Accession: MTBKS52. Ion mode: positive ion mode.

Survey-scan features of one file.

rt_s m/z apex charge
719 523.280 6.1e0 -
719 137.960 1.2e1 -
720 184.991 2.9e1 -
720 381.330 1.1e1 -
720 580.282 7.2e0 -
720 126.954 5.1e0 -
720 130.967 1.9e1 -
720 138.979 1.1e1 -
720 101.967 4.4e0 -
721 114.976 4.1e0 -
721 487.143 3.0e0 -
721 115.963 2.4e1 -
721 102.128 7.1e0 -
721 102.509 7.1e0 -
721 114.076 6.1e0 -
722 438.368 8.0e0 -
723 111.519 3.5e1 -
724 241.891 2.4e1 -
724 115.966 2.2e1 -
724 485.385 1.0e1 -
724 415.306 2.1e1 -
724 423.347 1.9e1 -
724 128.952 1.9e1 -
724 100.013 1.0e1 -
724 101.961 4.1e0 -
725 140.996 1.9e1 -
725 394.350 1.6e1 -
725 144.985 1.0e1 -
725 112.095 5.1e0 -
725 433.246 1.4e1 -
725 117.957 1.0e1 -
725 103.960 5.1e0 -
726 186.966 3.7e1 -
726 110.021 2.9e1 -
726 109.025 3.0e0 -
727 145.955 1.7e1 -
727 397.341 9.6e0 -
728 459.328 9.4e0 -
728 379.313 2.3e1 -
728 130.967 1.7e1 -
728 352.310 1.3e1 -
728 137.966 1.0e1 -
728 597.324 5.1e0 -
729 393.324 1.8e1 -
729 159.971 1.1e1 -
729 522.347 4.3e1 -
730 424.355 1.9e1 -
730 489.341 1.3e1 -
730 534.379 3.9e0 -
730 454.295 2.6e1 -
730 114.012 6.1e0 -
731 113.015 2.8e1 -
731 528.419 1.1e1 -
731 125.969 1.1e1 -
731 460.347 5.1e0 -
731 471.226 3.0e0 -
731 112.514 2.0e1 -
731 130.010 9.1e0 -
731 178.990 6.6e0 -
732 184.988 3.9e1 -
732 102.025 5.2e0 -
732 102.508 5.1e0 -
732 380.334 4.4e1 -
732 445.319 2.7e1 -
732 128.952 1.9e1 -
733 379.305 2.8e1 -
733 454.376 2.5e1 -
733 137.963 1.0e1 -
733 110.521 7.1e0 -
733 149.029 5.1e0 -
734 143.961 3.8e1 -
734 154.966 1.7e1 -
734 165.983 1.5e1 -
734 171.984 4.3e0 -
734 241.884 1.7e1 -
734 101.508 9.1e0 -
734 103.954 3.0e0 -
735 154.989 1.6e1 -
735 109.522 6.0e0 -
735 126.977 7.6e0 -
735 199.997 4.5e0 -
736 108.027 4.1e0 -
736 393.314 8.1e0 -
736 537.325 3.0e0 -
737 130.968 1.4e1 -
737 140.957 1.1e1 -
737 144.991 1.1e1 -
737 130.008 7.1e0 -
737 108.962 3.0e0 -
738 186.961 3.5e1 -
738 140.996 2.4e1 -
738 112.962 1.1e1 -
738 176.969 4.1e0 -
738 128.949 2.2e1 -
738 117.962 1.0e1 -
738 101.007 7.1e0 -
738 146.976 3.0e0 -
739 497.353 3.0e1 -
739 223.987 1.8e1 -
739 125.965 1.3e1 -
739 291.893 3.1e0 -
739 111.521 4.0e1 -
740 124.957 5.1e0 -
740 437.358 4.1e0 -
740 102.126 1.1e1 -
741 141.961 4.2e1 -
741 336.308 8.1e0 -
742 137.964 1.3e1 -
742 433.226 9.4e0 -
742 101.966 4.2e0 -
742 113.016 2.5e1 -
742 100.011 1.4e1 -
742 102.129 8.1e0 -
743 241.886 2.0e1 -
743 117.960 1.4e1 -
743 336.308 8.1e0 -
743 458.354 4.1e0 -
744 140.953 1.1e1 -
745 241.891 1.8e1 -
745 165.988 2.1e1 -
745 223.986 1.8e1 -
745 454.369 5.1e0 -
746 480.311 8.6e0 -
748 512.414 1.1e1 -
748 114.015 7.1e0 -
748 112.960 7.8e0 -
748 285.904 4.1e0 -
749 111.980 1.1e1 -
749 114.079 5.1e0 -
749 109.974 5.1e0 -
749 101.074 1.8e1 -
750 117.958 1.0e1 -
750 420.814 3.0e0 -
751 117.964 1.7e1 -
751 523.357 1.5e1 -
751 108.958 3.0e0 -
751 142.995 9.1e0 -
751 159.959 8.1e0 -
752 113.966 3.4e1 -
752 128.951 1.7e1 -
752 284.906 7.1e0 -
752 114.020 7.1e0 -
752 102.128 5.9e0 -
753 101.505 9.1e0 -
754 154.975 2.1e1 -
754 341.358 1.0e1 -
754 153.956 7.1e0 -
754 161.978 4.1e0 -
755 186.963 3.7e1 -
755 100.015 1.2e1 -
755 366.382 7.1e0 -
755 102.125 4.1e0 -
756 110.019 3.7e1 -
756 165.990 1.7e1 -
756 185.999 5.1e0 -
756 143.964 3.9e1 -
756 137.968 9.5e0 -
756 542.437 3.0e0 -
757 243.888 2.0e1 -
757 137.965 1.2e1 -
757 239.896 5.7e0 -
758 100.010 1.3e1 -
758 366.366 7.1e0 -
758 101.009 7.1e0 -
758 140.958 1.0e1 -
759 468.382 1.4e1 -
759 523.364 1.2e1 -
759 114.072 5.1e0 -
759 105.963 3.0e0 -
759 113.016 2.8e1 -
759 340.359 2.8e1 -
760 149.021 2.0e1 -
760 130.967 1.1e1 -
760 111.887 4.1e0 -
760 140.997 2.6e1 -
760 241.881 2.2e1 -
760 473.340 1.6e1 -
760 159.975 8.1e0 -
761 145.955 2.2e1 -
761 102.034 9.1e0 -
761 115.966 3.0e1 -
761 158.000 1.1e1 -
761 114.974 4.1e0 -
762 143.961 3.8e1 -
762 385.303 1.1e1 -
762 110.521 8.1e0 -
762 196.003 7.1e0 -
762 604.197 6.4e0 -
763 158.964 4.4e1 1
763 149.025 2.5e1 -
763 163.990 4.1e0 -
763 117.965 1.5e1 -
763 166.983 6.1e0 -
764 223.990 1.7e1 -
764 182.968 3.4e1 -
764 473.350 2.1e1 -
764 130.970 1.3e1 -
765 408.368 1.0e1 -
765 469.411 9.1e0 -
765 108.961 5.1e0 -
765 340.361 3.3e1 -
765 101.070 2.0e1 -
765 101.009 9.1e0 -
765 451.365 8.1e0 -
765 335.260 7.1e0 -
766 112.965 8.1e0 -
767 340.352 3.9e1 -
767 429.316 2.8e1 -
767 157.998 7.1e0 -
767 415.300 5.1e0 -
767 284.909 1.2e1 -
767 125.968 1.2e1 -
768 337.268 2.7e1 -
768 109.025 4.1e0 -
769 101.509 8.8e0 -
769 565.198 5.1e0 -
769 147.932 3.0e0 -
769 114.071 6.1e0 -
770 241.891 2.1e1 -
770 102.503 3.0e0 -
770 117.962 1.5e1 -
771 385.297 1.7e1 -
771 146.969 4.1e0 -
771 117.956 1.6e1 -
771 354.921 6.1e0 -
771 102.032 4.1e0 -
772 110.020 2.6e1 -
772 243.890 2.4e1 -
772 128.953 1.2e1 -
772 286.916 7.1e0 -
772 410.344 3.0e0 -
772 114.015 9.1e0 -
773 115.967 2.5e1 -
773 407.343 1.0e1 -
773 130.965 1.0e1 -
773 102.132 8.4e0 -
773 242.887 6.1e0 -
774 113.016 2.5e1 -
774 424.374 8.1e0 -
774 183.965 6.3e0 -
774 111.376 4.1e0 -
774 110.524 4.1e0 -
774 165.990 1.5e1 -
774 130.010 7.1e0 -
774 101.008 7.0e0 -
774 149.957 5.3e0 -
774 201.972 4.1e0 -
775 282.900 9.1e0 -
775 363.302 1.2e1 -
775 101.507 1.1e1 -
775 108.021 5.1e0 -
776 429.309 1.8e1 -
776 156.992 1.2e1 -
776 128.948 1.0e1 -
776 340.361 4.4e1 -
776 243.882 1.7e1 -
777 158.003 9.1e0 -
777 117.959 9.1e0 -
777 138.971 7.1e0 -
777 101.963 4.1e0 -
777 473.348 1.4e1 -
777 213.884 5.1e0 -
778 243.889 2.7e1 -
778 337.285 2.0e1 -
778 182.968 3.3e1 -
778 424.357 9.1e0 1
778 126.976 5.1e0 -
778 454.368 4.1e0 -
779 114.018 8.1e0 -
779 188.980 6.5e0 -
780 158.964 3.8e1 -
780 570.452 1.0e1 -
780 125.962 9.1e0 -
780 149.022 7.3e0 -
781 100.010 1.5e1 -
781 130.971 1.0e1 -
781 183.977 5.1e0 -
782 337.278 3.8e1 -
782 186.985 2.7e1 -
782 140.996 2.7e1 -
782 142.992 1.8e1 -
783 115.966 2.8e1 -
783 113.015 2.4e1 -
783 244.889 9.1e0 -
783 100.952 5.1e0 -
783 493.183 4.1e0 -
783 161.967 4.1e0 -
784 145.954 2.3e1 -
784 128.955 1.7e1 -
784 158.001 9.1e0 -
784 391.281 4.8e0 -
785 110.018 2.9e1 -
785 188.975 6.1e0 -
785 114.015 1.0e1 -
785 112.960 6.4e0 -
785 242.878 4.3e0 -
786 165.983 2.0e1 -
786 183.974 9.1e0 -
786 114.971 6.1e0 -
786 102.506 5.1e0 -
786 101.071 2.0e1 -
786 130.969 9.1e0 -
786 169.978 8.1e0 -
787 144.975 1.1e1 -
787 125.964 7.8e0 -
787 340.367 4.0e1 -
787 137.969 1.1e1 -
787 639.158 8.1e0 -
788 243.884 2.9e1 -
788 145.954 2.2e1 -
788 109.518 6.1e0 -
788 185.994 5.1e0 -
790 340.359 3.1e1 -
790 156.988 1.6e1 -
790 108.961 6.1e0 -
790 139.470 4.1e0 -
791 223.995 1.9e1 -
791 195.993 1.0e1 -
791 130.974 8.1e0 -
791 108.022 5.8e0 -
792 112.980 8.8e0 -
793 114.015 7.2e0 -
793 149.943 7.1e0 -
793 114.075 4.1e0 -
793 113.967 2.0e1 -
793 130.971 1.0e1 -
793 125.975 7.0e0 -
793 155.973 3.0e0 -
794 112.517 3.3e1 -
794 140.993 2.6e1 -
794 142.985 1.3e1 -
794 153.981 6.1e0 -
795 154.968 1.7e1 -
795 284.918 1.5e1 -
795 101.505 1.0e1 -
796 144.981 1.4e1 -
796 465.263 4.1e1 -
796 145.957 2.3e1 -
796 100.010 1.9e1 -
797 271.085 6.1e0 -
797 113.515 5.1e0 -
797 335.258 5.1e0 -
797 149.952 4.6e0 -
798 340.365 2.2e1 -
798 541.194 1.5e1 -
798 128.947 1.1e1 -
798 108.022 5.1e0 -
799 271.091 1.0e1 -
799 159.963 7.1e0 -
799 354.947 5.1e0 -
799 103.955 3.0e0 -
800 158.963 3.1e1 -
800 243.885 3.0e1 -
800 483.267 2.0e1 -
800 165.984 1.3e1 -
801 100.955 5.1e0 -
802 312.264 3.5e1 -
802 130.975 7.3e0 -
802 224.991 6.1e0 -
802 115.968 2.4e1 -
802 541.179 1.2e1 -
803 465.263 4.4e1 -
804 245.884 1.4e1 -
804 144.983 1.3e1 -
804 241.886 2.7e1 -
804 154.967 1.9e1 -
804 159.974 7.1e0 -
804 927.259 5.1e0 -
805 112.520 2.8e1 -
805 114.016 8.1e0 -
805 540.188 8.1e0 -
806 536.182 5.1e0 -
806 391.291 4.1e0 -
807 182.962 3.2e1 -
807 156.989 1.2e1 -
807 140.998 3.1e1 -
807 100.013 2.1e1 -
808 158.964 3.0e1 -
808 101.071 1.7e1 -
808 142.988 1.7e1 -
808 102.129 7.2e0 -
808 160.984 6.1e0 -
808 154.972 2.0e1 -
808 161.969 8.1e0 -
808 109.972 5.1e0 -
809 540.208 4.1e0 -
809 483.269 2.3e1 -
809 417.239 1.8e1 -
809 111.120 5.1e0 -
809 421.352 4.1e0 -
810 113.016 3.3e1 -
810 182.967 2.9e1 -
810 241.885 2.4e1 -
811 141.964 2.5e1 -
811 223.989 2.2e1 -
811 179.000 6.1e0 -
811 312.266 2.1e1 -
811 539.196 1.9e1 -
811 126.968 7.1e0 -
812 113.962 2.2e1 -
